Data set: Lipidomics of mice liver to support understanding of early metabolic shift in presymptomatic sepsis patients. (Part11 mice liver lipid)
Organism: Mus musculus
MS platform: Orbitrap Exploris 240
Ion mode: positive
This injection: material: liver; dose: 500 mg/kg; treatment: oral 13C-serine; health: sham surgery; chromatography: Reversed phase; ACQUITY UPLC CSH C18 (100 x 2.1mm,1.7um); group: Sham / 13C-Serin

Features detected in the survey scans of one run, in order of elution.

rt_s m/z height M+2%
248 232.928 1.6e5 -
248 299.062 1.4e5 -
249 624.255 8.2e5 39
249 503.108 1.6e5 -
250 1006.768 4.5e5 24
250 822.564 2.5e5 -
250 336.260 1.8e5 -
251 822.147 1.8e5 65
251 242.121 1.5e5 -
251 642.211 2.6e5 40
255 730.245 2.3e5 -
255 731.246 1.8e5 30
255 667.177 1.6e5 -
257 812.544 2.7e5 -
259 817.611 1.4e5 -
259 886.559 3.4e5 17
259 643.419 1.8e5 -
260 670.468 5.2e5 19
260 822.565 2.8e5 -
260 576.466 1.6e5 -
261 726.531 6.1e5 14
261 698.498 2.3e5 21
261 574.437 1.7e5 -
262 822.147 2.3e5 54
262 818.241 1.5e5 -
263 804.227 2.9e5 68
263 727.143 1.5e5 45
263 790.212 9.9e5 56
263 783.110 3.5e5 72
264 503.887 6.6e5 -
264 667.176 2.1e5 64
264 1006.769 1.8e5 -
265 788.543 4.7e5 -
265 730.245 2.1e5 -
265 496.473 1.8e5 -
265 771.517 1.6e5 -
267 445.120 4.4e5 25
267 580.228 4.0e5 37
267 371.101 1.1e6 19
269 422.399 8.3e5 -
269 817.945 1.4e5 -
269 857.615 5.4e5 24
269 842.579 2.7e5 -
269 806.506 2.4e5 -
269 620.492 2.2e5 -
269 828.565 2.0e5 -
270 843.600 7.9e5 18
271 557.456 2.1e5 -
272 376.313 1.3e6 -
272 751.619 1.3e6 19
273 823.605 5.4e5 15
273 412.306 2.5e5 -
273 501.390 1.5e5 -
273 595.137 9.2e5 40
273 640.195 6.8e5 46
273 299.062 1.9e5 -
273 817.277 1.6e5 -
273 297.082 1.5e5 -
274 778.539 2.1e5 -
275 658.439 4.1e5 13
275 585.349 2.7e5 -
282 875.318 1.8e5 -
282 222.112 1.8e5 -
284 445.120 1.4e6 -
284 371.101 1.3e6 -
284 225.043 8.5e5 -
284 828.554 7.3e5 -
284 297.082 5.6e5 -
285 389.112 6.4e5 -
285 482.405 3.4e5 -
285 783.187 1.4e6 -
285 355.070 1.2e6 -
285 790.247 1.0e6 -
285 791.249 9.2e5 -
285 372.101 5.7e5 -
285 227.451 5.5e5 -
285 268.979 5.2e5 -
286 778.325 1.3e6 -
286 299.062 1.2e6 -
286 359.028 7.5e5 -
286 429.089 6.0e5 -
287 792.246 7.7e5 -
287 817.261 4.5e5 -
288 698.498 1.0e6 -
288 653.441 5.3e5 -
288 702.214 3.1e5 -
289 778.537 4.8e5 -
289 572.437 1.7e5 -
289 798.562 2.1e5 -
289 704.212 1.5e5 -
290 552.197 1.2e6 -
290 838.559 8.6e5 20
290 554.196 3.7e5 -
290 580.228 1.6e5 -
291 751.619 1.1e6 16
291 376.313 6.1e5 -
292 588.455 1.4e5 -
295 805.223 2.0e5 -
295 806.221 1.7e5 -
295 608.463 1.5e5 -
295 790.211 1.3e6 61
295 783.110 3.8e5 67
295 745.153 3.7e5 63
295 804.226 2.4e5 -
296 696.483 2.7e5 -
297 836.199 3.8e5 64
297 752.546 2.7e5 -
298 662.535 1.7e5 -
298 645.476 5.2e5 -
298 430.653 2.0e5 -
300 519.139 2.3e5 30
300 503.108 1.4e5 23
300 754.538 1.3e6 17
302 878.570 3.8e5 21
302 786.507 2.0e5 -
305 469.365 6.6e5 9
305 448.391 2.7e5 -
306 429.373 9.0e5 11
306 772.549 1.8e5 26
307 590.481 1.7e5 -
309 535.170 2.0e5 35
309 814.559 1.8e5 -
310 900.560 2.0e5 20
311 788.544 3.0e5 -
311 672.454 2.4e5 14
314 678.533 2.3e5 18
315 686.182 8.8e5 43
315 669.155 2.9e5 44
315 802.536 1.8e5 -
315 714.214 1.7e5 41
316 645.475 2.0e5 -
317 783.110 6.8e5 70
317 767.135 6.1e5 64
317 818.241 3.8e5 74
318 804.226 8.8e5 60
318 612.200 1.8e5 -
320 462.147 5.7e5 25
320 445.120 3.2e5 25
320 701.559 2.2e5 -
320 773.532 1.9e5 -
320 790.558 4.2e5 -
321 808.513 7.2e5 28
321 826.536 2.1e5 -
322 426.431 1.9e5 -
324 611.365 2.6e5 18
324 704.521 2.6e5 -
324 762.507 2.4e5 19
324 512.416 1.7e5 -
324 355.070 1.7e5 -
325 593.157 5.9e5 -
325 912.198 5.1e5 70
325 684.454 4.2e5 15
325 594.158 3.8e5 -
325 595.156 2.7e5 18
325 691.171 2.1e5 55
325 940.229 1.7e5 72
325 697.253 1.5e5 -
325 712.291 1.5e5 -
325 698.274 1.0e6 46
325 220.935 1.5e5 -
326 418.880 1.4e5 -
327 716.229 2.3e5 54
328 419.315 1.6e5 -
329 557.457 1.2e6 9
329 630.546 8.6e5 10
329 602.515 1.8e5 -
330 579.439 2.9e5 -
330 837.620 2.4e5 31
331 859.533 7.1e5 17
331 881.515 5.8e5 18
331 599.504 5.2e5 12
331 897.481 3.6e5 19
331 903.497 1.5e5 -
332 762.180 1.1e6 57
332 818.241 3.2e5 62
333 790.212 9.4e5 58
333 517.903 6.9e5 -
333 804.226 2.7e5 63
333 767.136 2.3e5 58
333 783.110 2.2e5 65
333 1034.798 1.9e5 20
336 738.506 3.8e5 17
339 912.197 5.6e5 75
339 612.200 3.3e5 43
339 748.212 1.4e5 -
340 940.229 5.3e5 -
340 941.229 5.2e5 52
340 774.564 3.9e5 17
340 968.260 3.3e5 81
340 914.521 2.2e5 -
340 738.543 1.4e5 -
341 625.519 3.4e5 -
341 954.243 1.6e5 58
341 852.554 1.3e6 -
341 885.549 5.2e5 -
341 907.532 4.4e5 18
341 698.499 4.4e5 -
341 933.694 1.9e5 -
341 748.046 1.5e5 -
342 784.515 5.1e5 25
342 754.565 4.4e5 -
342 923.499 2.3e5 -
342 835.533 2.3e5 -
342 765.225 1.6e5 -
342 804.490 1.5e5 -
343 726.530 2.5e5 27
343 719.540 1.6e5 -
343 575.503 1.6e5 -
343 616.463 1.5e5 -
343 812.522 5.0e5 19
343 802.535 3.6e5 -
343 742.538 1.7e5 -
344 602.514 1.6e5 -
344 840.574 1.5e5 -
345 742.245 1.1e6 53
345 557.457 4.1e5 -
345 714.215 3.9e5 47
345 752.521 2.3e5 -
345 836.199 5.5e5 77
345 630.546 3.2e5 -
345 864.231 2.7e5 64
345 782.235 1.4e5 -
349 940.228 5.0e5 79
349 968.260 4.7e5 80
349 954.244 1.8e5 60
350 912.197 1.0e6 73
350 689.559 4.8e5 12
350 933.126 1.7e5 69
351 371.101 4.9e5 16
351 445.120 1.6e5 -
352 654.247 5.6e5 46
353 883.531 1.6e5 -
353 902.575 3.1e5 26
354 878.575 6.4e5 17
354 861.549 1.8e5 -
354 368.389 1.6e5 -
355 517.903 3.2e5 -
357 804.225 2.0e5 58
357 840.507 1.7e5 -
358 762.180 1.1e6 59
358 790.211 5.3e5 64
358 783.110 1.6e5 66
359 778.536 6.7e5 -
359 593.158 2.7e5 36
362 242.121 1.7e5 -
362 750.884 1.7e5 -
362 620.525 1.9e5 -
363 304.300 2.5e5 -
363 630.546 2.3e5 -
363 361.366 1.6e5 -
363 733.800 1.6e5 -
363 892.536 1.5e5 -
364 802.536 4.4e5 -
364 730.245 4.3e5 44
364 811.506 2.6e5 -
364 597.137 2.0e5 -
364 350.254 1.7e5 -
364 972.723 1.7e5 -
364 734.050 1.5e5 -
364 595.137 5.9e5 -
364 890.522 5.6e5 -
364 856.584 5.3e5 -
364 844.525 5.2e5 -
364 896.537 2.8e5 -
365 702.214 1.4e6 49
365 685.186 7.3e5 -
365 686.186 6.7e5 38
365 723.143 3.7e5 -
365 724.143 3.1e5 -
366 803.538 2.3e5 -
366 820.577 2.1e5 -
367 818.568 9.6e5 -
368 203.086 1.1e6 -
368 858.247 5.7e5 -
368 371.101 4.7e5 -
368 212.560 2.1e5 -
368 816.214 1.5e6 -
368 355.070 1.2e6 -
368 877.262 1.2e6 -
368 864.266 1.1e6 52
368 851.166 1.0e6 -
368 857.202 5.6e5 -
368 359.028 5.5e5 -
368 225.043 4.8e5 -
368 285.009 3.7e5 -
369 851.359 1.3e6 -
369 832.584 1.2e6 -
369 891.277 9.0e5 -
369 819.573 5.7e5 -
369 212.565 4.3e5 -
369 851.634 4.1e5 -
369 764.546 3.4e5 -
369 556.442 2.9e5 -
369 213.065 2.8e5 -
369 424.363 2.7e5 -
369 308.025 2.5e5 -
369 360.028 2.3e5 -
370 817.213 1.4e6 26
370 299.061 7.6e5 -
370 268.978 5.3e5 -
370 856.208 4.8e5 -
370 445.120 3.9e5 -
370 212.815 3.9e5 -
370 867.265 3.7e5 -
370 227.449 3.0e5 -
370 762.507 1.3e6 -
372 777.234 3.0e5 -
372 220.935 2.0e5 -
372 616.463 1.6e5 -
373 350.892 3.1e5 -
374 564.251 2.0e5 -
374 760.560 1.8e5 -
374 654.246 1.7e5 -
375 376.797 1.8e5 -
375 609.189 2.0e5 -
377 723.143 1.4e6 60
377 582.473 8.0e5 21
377 751.583 6.6e5 -
377 707.169 6.0e5 58
377 688.185 4.3e5 -
377 776.232 2.7e5 -
378 595.137 1.3e6 36
378 376.295 2.9e5 -
378 763.067 2.1e5 -
378 996.479 1.4e5 -
378 744.261 1.3e6 53
378 758.276 2.5e5 46
378 410.762 2.4e5 -
378 786.906 2.0e5 -
378 232.928 1.9e5 -
378 704.518 1.7e5 -
378 767.561 1.4e5 -
378 759.901 1.4e5 -
379 873.548 3.2e5 -
379 872.538 2.7e5 -
379 864.520 1.6e5 -
379 890.575 6.2e5 17
379 866.523 5.4e5 21
379 740.548 4.8e5 -
379 820.527 4.5e5 32
379 934.510 2.6e5 -
379 484.384 1.8e5 -
379 902.518 1.7e5 -
379 862.508 1.7e5 -
379 893.263 1.4e5 -
380 836.199 9.5e5 63
380 726.530 8.3e5 28
380 750.507 6.2e5 -
380 681.471 3.7e5 -
380 864.229 3.4e5 76
380 914.198 2.7e5 -
380 913.199 2.6e5 -
380 912.196 2.5e5 -
380 1011.754 2.1e5 -
380 938.530 1.7e5 -
380 573.450 1.7e5 -
380 856.492 1.5e5 -
380 790.533 1.5e5 -
380 821.170 1.5e5 -
380 646.540 1.5e5 -
380 760.463 1.4e5 -
381 819.172 2.1e5 -
381 745.552 2.0e5 -
381 810.601 1.4e5 -
383 238.099 1.5e5 -
384 714.507 1.4e6 16
384 857.589 1.6e5 -
385 450.431 3.5e5 -
386 627.216 6.5e5 -
386 856.585 2.4e5 -
386 522.150 2.0e5 35
387 560.903 1.8e5 -
387 629.215 1.8e5 -
387 761.201 1.7e5 -
388 626.216 1.1e6 -
388 760.199 1.8e5 -
389 654.247 2.3e5 34
389 892.259 1.4e5 -
389 628.216 4.5e5 -
391 786.503 3.8e5 -
391 762.726 2.0e5 -
391 600.134 1.6e5 -
391 769.141 1.6e5 -
391 804.253 1.4e5 -
392 669.176 1.0e6 -
392 758.276 9.8e5 52
392 653.144 2.0e5 -
393 668.177 1.5e6 -
393 716.229 5.4e5 -
393 777.332 2.6e5 -
393 728.230 7.2e5 -
393 717.229 5.6e5 -
393 563.074 4.2e5 42
393 718.228 4.2e5 -
393 579.106 2.9e5 -
393 496.421 1.4e5 -
394 685.186 1.3e6 52
394 729.229 5.5e5 -
394 651.145 4.2e5 -
394 792.575 2.4e5 -
